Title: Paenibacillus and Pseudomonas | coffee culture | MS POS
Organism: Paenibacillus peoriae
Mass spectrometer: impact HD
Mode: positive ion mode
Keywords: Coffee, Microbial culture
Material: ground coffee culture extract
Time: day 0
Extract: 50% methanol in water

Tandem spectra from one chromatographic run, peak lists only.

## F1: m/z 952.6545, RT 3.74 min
strong (>30%): 100.0674 437.3048 538.3541 619.4209 637.4285 708.4695 709.4692 821.5577 952.6528
medium (5-30%): 211.1177 338.2292 342.2165 411.2529 539.3525 545.3170 638.4319 822.5616 949.3886 949.5116 950.4460 950.5060 950.5675

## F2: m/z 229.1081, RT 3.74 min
strong (>30%): 105.0258 125.0309
medium (5-30%): 79.0038 91.0071 103.0091 106.0279 110.0050 126.0336 154.0341 160.0393 161.0376 172.0443 182.0653 184.0457 185.0533 186.0611 200.0431 210.0644 212.0755 213.0739 227.0937 229.1095

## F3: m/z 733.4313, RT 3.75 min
strong (>30%): 733.4323
medium (5-30%): 86.0486 110.0283 120.0390 148.0387 184.0776 214.0805 229.1315 233.1411 234.1438 235.1192 261.1379 263.1188 361.1583 389.1595 434.2526 620.3420 730.3123 730.3570 731.2873 731.3284 731.3801

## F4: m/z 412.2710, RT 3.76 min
strong (>30%): 154.0877 182.0874
medium (5-30%): 70.0126 95.9990 137.0214 155.0916 183.0909 195.0565 368.1432 392.1361 410.1522 410.1846 410.2165 410.2567
weak (<5%): 80.9837 85.0179 86.0469 95.0043 216.0786 245.0720 275.1187 282.0929

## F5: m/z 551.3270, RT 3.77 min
strong (>30%): 364.1976 551.3289
medium (5-30%): 86.0482 120.0395 154.0882 195.0583 199.1153 210.0826 247.0961 365.1985 436.2423 548.2325 548.3641 549.2271 549.2713 549.3248 549.3690
weak (<5%): 126.9982 171.1188 211.1189 229.0832 285.1657

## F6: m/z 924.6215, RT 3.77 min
strong (>30%): 310.1962 377.1693 409.2705 510.3242 609.3985 680.4385 924.6213
medium (5-30%): 120.0410 197.1005 211.1173 326.2291 439.3182 492.3117 552.4096 581.3754 591.3878 610.3986 681.4383 793.5237 794.5297 921.4555 922.4622

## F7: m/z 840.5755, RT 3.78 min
strong (>30%): 154.0878 171.1184 307.2263 313.1960 327.2121 341.2316 466.3205 480.3335 494.3533 837.3154 837.4468 838.3186 838.4266 838.4863
medium (5-30%): 86.0473 120.0390 157.0996 467.3287 520.3046 595.3208 595.3799 837.3903

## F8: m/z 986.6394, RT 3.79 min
strong (>30%): 986.6398
weak (<5%): 86.0482 128.1042 136.0375 180.0708 265.1712 293.1687 364.2435 392.2464 442.2837 475.2870 493.3012 494.2925 574.3517 592.3793 593.3718 663.4080 664.4075 983.3843 983.4997 984.4331 984.5417

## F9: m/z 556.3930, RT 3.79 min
strong (>30%): 182.1237 199.1526 351.2512 369.2637
medium (5-30%): 154.0884 170.0855 181.1395 183.1263 185.1356 200.1544 333.2399 334.2252 352.2369 370.2675
weak (<5%): 86.0481 152.0719 168.1053 171.1168 184.0433 199.1165 353.2424 554.2303

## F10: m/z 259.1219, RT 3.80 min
strong (>30%): 149.0718 163.0891 201.0720 216.0758 229.0725 243.0881 244.0984 257.0685 257.1071 259.1220
medium (5-30%): 98.9296 135.0512 147.0564 148.0397 170.0631 188.0769 202.0763 212.0759 214.0590 215.0645 240.0793 242.0927

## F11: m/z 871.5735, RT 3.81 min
strong (>30%): 213.1338 320.1444 326.2293 439.3205 552.4103
medium (5-30%): 86.0482 155.0461 227.1506 321.1487 327.2322 340.2448 341.2435 411.3236 433.2365 440.3238 453.3374 524.4130 553.4139 871.5729
weak (<5%): 185.1345 199.1532 281.2039

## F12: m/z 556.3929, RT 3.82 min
strong (>30%): 154.0880 171.1171
medium (5-30%): 155.0911 172.1200 182.1236 199.1527 323.2173 333.2403 341.2301 351.2508 369.2631
weak (<5%): 86.0479 153.1020 170.0861 184.0443 198.1193 305.2042 306.1921 324.2135 334.2262 352.2473 370.2660

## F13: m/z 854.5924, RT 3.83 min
strong (>30%): 154.0880 171.1173 307.2214 327.2130 341.2299 480.3379 494.3553
medium (5-30%): 140.0702 157.0991 172.1211 293.2045 308.2235 309.2010 310.2320 323.2182 324.2043 324.2494 328.2174 342.2326 481.3402 495.3577 852.4380

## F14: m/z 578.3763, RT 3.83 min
strong (>30%): 578.3770
medium (5-30%): 363.2125 391.2472 392.2491 576.3376
weak (<5%): 80.9826 86.0479 120.0394 154.0886 193.1002 196.1063 207.1218 208.1031 210.0839 227.0857 235.1212 288.1018 318.1566 364.2182 418.2378 575.2458 576.2249

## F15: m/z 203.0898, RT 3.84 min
strong (>30%): 121.0354 135.0542 145.0406 159.0578 160.0657 161.0734 203.0897
medium (5-30%): 106.0210 117.0148 118.0228 122.0414 133.0382 134.0221 144.0440 146.0240 146.0466 147.0319 160.0416 161.0494 184.0466 186.0616 189.0484

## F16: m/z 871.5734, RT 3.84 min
strong (>30%): 213.1326 320.1443 326.2285 439.3207 552.4108
medium (5-30%): 86.0490 227.1512 327.2314 340.2439 357.1895 411.3255 433.2365 440.3246 453.3381 470.2803 524.4144 553.4128 868.4085 868.4893 869.4099 869.4564 871.5672

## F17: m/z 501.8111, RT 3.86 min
strong (>30%): 86.0479 245.1637 500.2010 500.2386
medium (5-30%): 72.0284 80.9845 120.0385 132.0635 152.0729 157.0987 176.0417 180.0721 197.1009 211.1180 274.1349 277.1361 383.1695 390.2274 461.3038 489.2994 499.2140 500.2957

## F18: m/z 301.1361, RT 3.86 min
strong (>30%): 153.0676 301.1382
medium (5-30%): 91.0074 103.0102 105.0260 107.0057 111.0487 124.0227 134.0217 138.0398 146.0601 151.0494 154.0714 186.0616 192.0746 195.0485 200.0769 210.0724 229.1449 254.0956 257.1428 282.0882

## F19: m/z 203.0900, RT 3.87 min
strong (>30%): 91.0073 115.0109 116.0199 121.0354 131.0461 135.0531 145.0378 159.0545 160.0434 160.0648 187.0466 203.0895
medium (5-30%): 95.0051 118.0238 122.0415 130.0248 132.0427 144.0236 146.0478 147.0566 161.0726 174.0585

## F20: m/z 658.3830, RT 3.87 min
strong (>30%): 229.1300 283.1463
medium (5-30%): 70.0127 86.0484 120.0384 171.1173 183.1198 195.0597 211.1163 217.1068 228.1452 230.1332 245.1044 281.1304 312.2014 430.2292 473.2715 655.3092 655.3417 656.2486 656.2999 658.3887

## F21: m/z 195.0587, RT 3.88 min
strong (>30%): 138.0286
medium (5-30%): 83.0114 110.0283 123.0027 139.0311 195.0590
weak (<5%): 108.9960

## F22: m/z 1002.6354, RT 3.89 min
strong (>30%): 1002.6351
medium (5-30%): 760.4641
weak (<5%): 152.0722 277.1340 293.1663 310.1967 390.2274 489.3005 572.3448 590.3533 591.3524 671.4139 672.4179 689.4269 690.4326 761.4667 871.5439 873.5505 874.5531 999.5373 1000.5204 1000.6316

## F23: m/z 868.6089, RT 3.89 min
strong (>30%): 171.1171 307.2211 341.2296 494.3545
medium (5-30%): 154.0880 308.2242 323.2169 324.2048 324.2487 342.2327 476.3426 495.3573
weak (<5%): 155.0910 172.1199 306.2373 326.2281 327.2135 343.2348 355.2462 439.3227 477.3371 496.3599

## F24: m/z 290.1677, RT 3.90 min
strong (>30%): 248.1174 290.1681
medium (5-30%): 80.9840 136.0007 137.0285 160.0440 162.0581 164.0484 204.0497 205.0588 230.0923 246.0938 246.1231 247.1083 249.1223 288.1064 288.1470
weak (<5%): 95.0038 146.0264 148.0464 172.0391 176.0453

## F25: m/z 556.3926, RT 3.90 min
strong (>30%): 154.0877 171.1172
medium (5-30%): 86.0481 120.0411 157.0986 170.0867 172.1209 182.1240 184.0424 195.0578 198.1203 199.1511 323.2207 333.2390 341.2286 351.2514 369.2609 553.2235 554.2109 554.2466 554.2915 554.3365

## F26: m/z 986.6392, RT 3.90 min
strong (>30%): 986.6400
medium (5-30%): 983.4916 983.5757 984.5099
weak (<5%): 86.0480 128.1028 138.0915 140.1044 183.1185 211.1169 228.1474 229.1303 393.2448 449.2614 473.2678 475.2895 493.3009 505.2919 680.3777 982.5109 984.3400 984.6127

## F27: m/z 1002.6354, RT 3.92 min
strong (>30%): 1002.6339
weak (<5%): 180.0697 293.1674 390.2272 392.2447 489.3037 572.3474 590.3548 591.3605 663.4088 671.4156 672.4189 689.4250 758.4471 760.4639 761.4699 873.5525 874.5559 999.4871 1000.4672 1000.5162 1000.6434

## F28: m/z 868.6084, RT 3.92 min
strong (>30%): 171.1176 307.2210 341.2297 494.3545
medium (5-30%): 154.0881 308.2226 320.1452 323.2185 324.2048 324.2470 326.2279 327.2140 342.2334 355.2467 369.2622 439.3203 476.3440 480.3388 495.3584 508.3712 552.4095
weak (<5%): 866.4304

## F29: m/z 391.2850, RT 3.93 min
strong (>30%): 95.9980 391.2858
medium (5-30%): 95.0392 97.0549 107.0411 109.0567 124.0709 125.0559 135.0433 135.0778 142.0859 149.0976 152.0721 153.0562 158.0626 170.0865 279.2129 389.1445
weak (<5%): 80.9829 137.0219 153.0921 188.0421

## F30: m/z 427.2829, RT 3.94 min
strong (>30%): 86.0478 156.0670 425.1720
medium (5-30%): 80.9829 95.9980 120.0398 152.0690 168.0702 190.0551 195.0573 200.0403 214.0591 216.0772 230.0903 241.0799 256.1086 269.1077 324.1117 328.1284 348.1695 408.1353 425.2036
